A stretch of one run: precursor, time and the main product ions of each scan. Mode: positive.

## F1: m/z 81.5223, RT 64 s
79.0193(100)
79.7058(15)

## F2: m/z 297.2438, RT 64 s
257.2480(100)
297.2412(62)
257.2979(34)
187.0315(31)
208.9409(30)
258.2460(30)
97.0977(29)
201.0544(29)
240.2351(29)
219.1404(27)
268.2675(26)
241.2745(25)
212.1495(25)
239.2407(25)
295.1895(24)
134.9438(23)
151.0044(21)
241.1942(21)

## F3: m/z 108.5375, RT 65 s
98.5118(100)
97.5113(59)
106.0369(50)
108.5386(48)
86.0039(47)
98.0166(47)
99.5288(12)
100.3698(11)

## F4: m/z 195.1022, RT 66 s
135.0536(100)
163.0356(39)
176.9904(37)
95.0491(29)
153.0322(28)
158.9706(23)
85.1026(20)
136.0573(20)
120.0690(19)
107.1364(10)
148.9806(10)

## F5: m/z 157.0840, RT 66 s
157.0800(100)
133.9788(85)
116.9768(45)
139.9703(39)
134.9762(35)
142.9824(35)
106.9940(34)
90.9738(30)
113.0936(30)
124.9975(20)
143.8649(18)
124.9730(13)

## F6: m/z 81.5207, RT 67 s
79.5160(100)
79.0167(98)
79.6650(51)
79.3990(29)

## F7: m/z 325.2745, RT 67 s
285.2815(100)
267.2609(43)
325.2734(37)
323.2615(34)
136.8727(32)
249.2596(31)
286.2750(30)
317.2238(26)
163.1449(25)
231.2010(25)
301.7584(25)
303.3184(25)
194.1500(24)
268.2646(24)
223.1119(24)
97.1065(22)
323.2236(22)
81.0716(20)

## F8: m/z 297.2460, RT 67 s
257.2481(100)
297.2473(87)
84.0839(57)
95.0840(51)
185.0515(46)
270.0391(44)
97.0977(43)
267.9680(42)
294.9471(41)
185.9914(39)
104.0793(38)
263.1557(38)
151.1536(37)
275.2600(37)
135.1172(36)
200.1447(36)
280.2179(36)
229.0681(32)

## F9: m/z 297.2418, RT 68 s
297.2390(100)
257.2472(60)
275.2833(45)
258.2574(42)
217.0936(40)
239.2387(37)
99.1167(36)
189.1672(32)
197.9033(32)
238.9176(32)
176.8531(29)
177.0356(29)
275.2602(29)
159.1113(28)
123.1194(26)
240.2504(24)
254.0485(24)
167.0030(23)

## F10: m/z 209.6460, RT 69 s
207.1455(100)
188.0366(89)
132.0764(74)
126.9865(64)
191.0317(60)
186.9664(58)
133.9709(53)
152.9536(53)
191.9342(50)
123.9770(47)
168.1820(42)
136.0876(39)
191.1059(32)
168.9902(18)
169.0238(15)

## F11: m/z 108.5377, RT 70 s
98.0111(100)
79.0167(62)
87.0046(54)
97.0292(45)
98.0761(24)

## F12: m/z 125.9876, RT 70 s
84.9612(100)
106.9884(32)
106.9740(21)

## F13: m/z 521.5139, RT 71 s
498.4950(100)
262.0247(56)
499.5225(46)
474.8433(45)
95.0085(41)
507.5182(40)
509.5054(40)
508.4870(38)
209.9570(35)
507.9951(34)
436.8640(32)
452.7928(32)
218.9493(28)
340.2162(28)
351.9319(28)
462.2014(26)
509.2227(26)
519.2926(24)

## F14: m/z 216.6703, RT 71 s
215.1290(100)
166.0227(45)
175.1277(40)
194.1501(40)
127.1478(39)
199.1192(39)
157.0836(38)
198.9341(38)
190.8530(37)
197.1123(35)
177.0991(34)
215.0869(27)
153.0101(24)
191.1773(22)
191.0591(19)
171.0282(13)
215.0561(11)
174.1895(5)

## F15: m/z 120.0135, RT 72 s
120.0102(100)
106.0381(37)
88.0203(32)
108.0379(28)
84.0183(25)
78.9796(16)
118.0447(7)

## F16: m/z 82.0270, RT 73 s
79.0184(100)
78.8824(34)
79.2732(29)
79.5532(28)

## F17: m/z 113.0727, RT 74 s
86.0602(100)
113.0690(91)
90.0187(20)
97.0312(20)
87.0624(17)
93.1031(6)

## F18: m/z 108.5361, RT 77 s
106.0348(100)
88.0241(45)
87.0047(39)
98.9980(17)
97.9580(14)

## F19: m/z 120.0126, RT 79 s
120.0112(100)
88.0204(43)
106.0361(36)
78.9796(27)

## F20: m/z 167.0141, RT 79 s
84.9600(100)
125.9848(75)
162.0015(69)
126.9865(40)
114.0050(34)
143.9987(29)
163.0104(25)
145.0171(24)
108.0442(24)
162.0394(22)

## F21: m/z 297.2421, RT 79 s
297.2427(100)
249.0087(56)
184.1142(53)
183.1010(46)
189.9722(45)
173.1465(43)
239.2279(42)
207.0397(38)
271.2039(38)
257.2568(37)
112.0936(35)
181.0589(35)
280.0151(34)
146.0006(33)
260.8897(32)
295.2548(26)
275.2603(24)
237.1779(18)

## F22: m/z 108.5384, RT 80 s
98.5129(100)
97.0312(61)
97.5117(50)
106.0382(49)
87.0040(45)

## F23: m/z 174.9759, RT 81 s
158.0032(100)
159.0886(93)
105.0432(80)
150.0149(73)
135.0491(68)
169.8858(58)
117.9280(57)
156.9564(45)
123.0774(43)
157.0859(42)

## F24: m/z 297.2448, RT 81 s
297.2411(100)
257.2497(63)
238.2234(41)
123.1149(36)
236.1713(34)
227.8869(29)
208.9583(28)
233.2284(28)
250.9360(27)
256.0938(26)
177.1494(25)
240.2442(25)
267.0314(24)
239.2293(20)
260.9218(20)
295.2342(19)
275.2601(18)
238.1159(18)

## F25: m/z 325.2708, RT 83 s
325.2729(100)
285.2953(65)
285.2729(57)
113.1297(45)
97.1025(43)
246.9513(42)
295.0908(42)
89.0627(40)
267.2330(37)
155.0537(36)
192.1823(36)
227.1851(33)
267.2627(33)
222.0647(32)
303.2805(32)
212.0977(32)
262.9043(32)
279.0110(31)

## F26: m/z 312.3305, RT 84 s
127.1469(100)
85.1025(76)
99.9719(53)
142.1671(48)
119.0884(47)
170.1993(42)
211.2410(40)
99.1155(38)
151.9616(38)
288.9299(38)
155.1839(37)
188.1157(37)
252.1219(37)
113.1287(36)
299.9099(36)
169.1910(35)
111.1188(34)
173.1256(34)

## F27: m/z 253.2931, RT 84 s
85.0999(100)
234.9421(91)
99.1154(38)
213.9232(36)
128.1544(31)
236.9422(31)
211.9789(28)
127.1434(26)
216.1249(26)
199.1754(25)
213.9960(25)
195.0962(24)
218.9464(24)
211.0188(20)
179.9341(20)
198.9313(18)
216.9325(10)

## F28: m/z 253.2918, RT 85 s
85.1020(100)
213.0748(54)
238.1713(40)
195.1046(38)
206.0937(38)
99.1144(35)
213.9157(34)
231.9321(34)
237.2178(33)
133.9801(31)
100.1230(29)
201.9156(28)
153.1283(28)
197.1292(28)
127.1412(26)
181.1633(26)
211.0679(26)
234.9354(26)

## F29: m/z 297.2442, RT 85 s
257.2461(100)
150.9851(40)
273.9191(40)
85.1009(39)
133.9732(39)
237.2331(37)
275.2614(36)
99.1246(35)
226.9543(35)
229.0352(35)
279.2071(35)
95.0938(31)
184.1357(31)
258.2721(30)
189.1700(29)
137.1382(26)
152.9512(25)
184.1061(25)

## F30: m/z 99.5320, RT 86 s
88.0219(100)
79.0203(51)
97.0263(50)
87.0010(40)
82.0126(39)

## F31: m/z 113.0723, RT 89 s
113.0691(100)
86.0582(68)
81.0126(31)
95.0104(28)
88.9501(21)

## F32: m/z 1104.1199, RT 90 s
183.0983(100)
184.0989(28)
181.0795(24)
889.8351(21)
184.1357(20)
92.0755(17)
185.1166(16)
922.0117(15)
914.5694(14)
956.9117(14)
1006.9719(14)
1005.9557(13)
881.8271(13)
929.6297(13)
989.2612(13)
444.3318(12)
944.0027(12)
295.1557(11)

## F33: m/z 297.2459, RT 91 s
257.2438(100)
155.1107(56)
152.1529(43)
229.1284(41)
239.2386(40)
281.1876(39)
258.2546(33)
115.0733(32)
285.1631(32)
220.1279(30)
257.3046(28)
188.1184(27)
271.0303(27)
295.2137(26)
295.2650(26)
109.0988(24)
210.9523(24)
275.2502(22)

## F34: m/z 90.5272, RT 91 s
88.0226(100)
79.0168(78)
81.0179(15)
88.0827(7)

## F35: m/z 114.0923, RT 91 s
114.0914(100)
86.0582(13)
102.9746(13)
79.0167(12)
97.9934(9)
86.9991(5)
101.0804(3)

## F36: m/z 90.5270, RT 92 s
88.0227(100)
79.0178(55)
90.5288(33)
81.5199(27)

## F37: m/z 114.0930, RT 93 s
114.0907(100)
108.9348(10)
86.0595(6)

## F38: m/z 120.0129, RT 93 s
120.0095(100)
106.0308(57)
96.9979(39)
96.9235(36)
84.9579(32)
99.0257(9)
97.0253(8)
88.0279(7)

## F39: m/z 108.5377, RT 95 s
88.0223(100)
97.0273(92)
97.9659(58)
86.0004(30)

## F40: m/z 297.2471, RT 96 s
257.2459(100)
141.1635(58)
198.1412(49)
180.0169(40)
224.0875(38)
131.1024(37)
231.0078(36)
247.1108(36)
205.1954(33)
274.9569(33)
201.1759(32)
227.0773(30)
288.1396(27)
258.3009(26)
262.2503(23)
89.0590(22)
279.2304(22)
273.0312(21)

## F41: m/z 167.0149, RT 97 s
84.9602(100)
143.9957(95)
154.9671(55)
126.9798(55)
136.0528(36)
108.0483(35)
125.9849(35)
147.9969(35)
165.0837(32)
128.0149(30)
121.0977(27)
149.9484(24)
151.0487(18)

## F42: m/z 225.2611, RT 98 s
85.1008(100)
122.0888(65)
180.1281(53)
184.9649(51)
172.1221(50)
161.1242(45)
184.2247(45)
141.9584(44)
182.9851(40)
198.9621(40)
189.1370(39)
115.0946(38)
126.9573(38)
160.9678(38)
134.9369(33)
155.0289(33)
158.9732(33)
162.0165(33)

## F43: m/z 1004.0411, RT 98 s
943.9916(100)
944.9860(30)
271.1055(27)
873.6017(26)
777.1973(24)
183.1035(21)
83.0205(20)
571.8054(20)
901.1052(18)
350.0616(17)
460.9836(17)
946.0046(17)
733.2093(16)
545.9318(15)
921.9747(15)
954.3781(14)
658.9537(14)
943.6329(14)

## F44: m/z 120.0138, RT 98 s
97.0293(100)
112.9816(83)
106.0279(76)
115.9988(60)
78.9919(48)
84.9633(47)
97.8733(22)

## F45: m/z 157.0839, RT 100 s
157.0832(100)
124.9709(38)
135.9738(31)
106.9883(30)
141.0884(29)
95.9723(27)
128.9503(24)
97.0311(21)
90.9777(19)
134.9809(11)

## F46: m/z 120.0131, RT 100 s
120.0131(100)
87.9942(36)
85.0293(35)
96.9880(34)
106.0320(31)
102.0142(29)
97.0272(25)
78.9813(20)
88.0222(8)

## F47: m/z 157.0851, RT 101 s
157.0813(100)
133.9815(79)
106.9883(63)
142.9790(48)
136.9798(39)
95.9781(34)
128.9458(32)
97.0625(30)
150.1188(30)
141.0925(29)
146.0269(29)
115.9582(20)
130.8450(9)

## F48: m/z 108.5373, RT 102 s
88.0226(100)
97.0261(85)
104.0124(50)
100.0136(44)
100.0335(43)

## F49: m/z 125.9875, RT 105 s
84.9582(100)
124.0347(35)
96.9979(30)
83.9801(22)

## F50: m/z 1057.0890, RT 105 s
943.9893(100)
944.9929(72)
136.0702(50)
438.0249(47)
83.0261(43)
864.3936(41)
945.0799(38)
209.0850(37)
566.9614(37)
135.0527(36)
472.3295(36)
946.0733(34)
109.9689(33)
979.9207(33)
387.8777(32)
944.6487(32)
1028.5106(32)
139.0616(31)

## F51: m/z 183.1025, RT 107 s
183.1000(100)
159.9686(34)
97.9682(32)
141.9575(28)
113.9616(27)
180.1424(23)
172.9661(23)
161.9332(22)
162.0167(21)
143.9606(20)
162.0598(19)
142.9601(18)
115.9733(18)
101.9501(16)
124.0900(16)
151.0609(16)
159.9905(16)
141.9760(13)

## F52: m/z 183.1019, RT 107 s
159.9690(100)
97.9679(59)
133.9851(23)
143.9557(21)
142.9838(17)
168.0340(17)
171.8040(17)
141.9607(17)
83.0659(16)
165.0887(16)
113.9611(16)
115.9753(16)
124.0855(16)
139.8528(16)
162.0070(16)
156.1364(15)
157.1457(15)
177.9841(15)

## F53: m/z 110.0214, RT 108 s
97.0278(100)
99.0137(58)
106.0361(49)
87.0046(44)
88.0185(44)
91.9457(14)

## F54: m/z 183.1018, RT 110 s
159.9690(100)
183.0992(100)
141.9592(35)
143.9622(21)
177.1202(21)
85.1009(20)
168.1149(20)
180.0194(20)
126.9954(19)
156.0706(19)
161.9457(19)
124.0810(18)
172.9790(18)
133.9773(18)
84.9615(17)
144.0177(17)
177.9760(17)
97.9726(16)

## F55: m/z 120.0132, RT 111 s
120.0124(100)
106.0348(36)
84.9660(34)
97.0295(28)
96.9939(21)

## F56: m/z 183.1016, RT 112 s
159.9627(100)
183.0986(66)
97.9690(53)
141.9585(51)
97.9127(31)
162.0044(31)
113.9688(29)
143.9928(29)
143.9032(26)
95.9723(25)
159.9900(24)
165.0913(22)
124.0877(20)
97.8733(19)

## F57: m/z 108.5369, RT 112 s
106.0320(100)
98.0150(46)
87.0176(42)
97.0409(31)
75.0394(25)

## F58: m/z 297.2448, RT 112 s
257.2473(100)
183.0928(49)
185.1289(47)
273.9157(43)
203.9353(41)
204.0262(36)
103.0735(34)
209.8619(34)
255.2290(33)
154.1660(33)
276.2773(33)
295.2479(32)
131.0840(30)
275.2832(30)
239.2415(29)
275.2518(28)
226.9453(26)
80.9481(26)

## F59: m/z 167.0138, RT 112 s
84.9591(100)
125.9832(51)
143.9984(50)
144.0320(40)
149.9654(36)
148.9783(35)
162.0051(34)
151.1024(29)
138.9864(28)
149.0948(25)
147.0211(23)
156.9837(21)
110.0105(19)
148.9977(16)

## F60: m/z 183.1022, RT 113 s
183.0984(100)
141.9598(48)
97.9691(38)
108.9618(32)
113.9651(31)
140.9628(29)
130.9430(24)
143.9200(23)
162.0167(23)
131.9690(23)
167.0184(23)
124.0833(21)
159.9665(18)
83.1058(16)
143.9915(16)
180.0195(15)
114.1261(10)

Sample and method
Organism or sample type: Homo sapiens
Instrument: maXis
Material: swab of mobile phone surface
Extract: ethanol-water (1:1)
Method: C18 reverse phase, ESI positive, maXis
Project: Trace detection of skin molecules on objects Volunteers 12-39 MS/MS Data
